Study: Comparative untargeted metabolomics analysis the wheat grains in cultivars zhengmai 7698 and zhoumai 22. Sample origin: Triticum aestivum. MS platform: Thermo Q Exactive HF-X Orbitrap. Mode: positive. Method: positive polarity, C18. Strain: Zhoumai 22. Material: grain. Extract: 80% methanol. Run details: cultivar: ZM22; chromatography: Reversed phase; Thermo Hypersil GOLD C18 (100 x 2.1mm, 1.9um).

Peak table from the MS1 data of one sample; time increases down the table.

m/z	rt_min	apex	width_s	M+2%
163.0390	6.32	1.0e7	5	-
149.0233	6.32	1.0e7	5	-
166.1202	6.32	9.5e6	4	-
181.0496	6.32	5.6e6	5	-
288.1546	6.32	4.5e6	4	-
485.3097	6.32	3.7e6	8	-
467.2996	6.33	3.9e6	12	-
251.1254	6.34	2.5e7	5	-
267.0968	6.34	2.4e7	4	-
417.3320	6.34	2.3e7	5	-
250.1778	6.34	2.1e7	4	-
181.1224	6.34	1.5e7	4	-
345.1672	6.34	1.1e7	5	-
211.1305	6.34	6.4e6	5	-
225.1461	6.34	5.3e6	4	-
325.1321	6.34	5.0e6	5	-
385.2938	6.34	4.7e6	4	-
243.0969	6.34	4.5e6	4	-
199.1331	6.34	4.3e6	4	-
293.1059	6.35	1.1e7	4	-
228.1959	6.35	7.9e6	5	-
307.0852	6.35	6.7e6	3	-
409.2557	6.35	6.5e6	5	-
227.1643	6.35	4.9e6	6	-
375.2120	6.36	1.4e7	9	-
787.4506	6.37	1.1e7	3	-
295.2267	6.37	6.0e6	9	-
109.1015	6.37	4.7e6	6	-
221.5706	6.37	4.2e6	3	-
329.1722	6.38	2.5e7	8	-
765.4678	6.38	1.5e7	3	15
279.0933	6.38	1.4e7	5	-
301.0752	6.38	1.1e7	6	-
332.1912	6.38	1.0e7	9	-
344.2584	6.38	8.6e6	3	-
369.1944	6.38	8.6e6	8	-
273.1848	6.38	7.3e6	6	-
754.5472	6.38	7.2e6	3	-
447.2926	6.38	6.4e6	5	-
223.6199	6.38	6.1e6	5	-
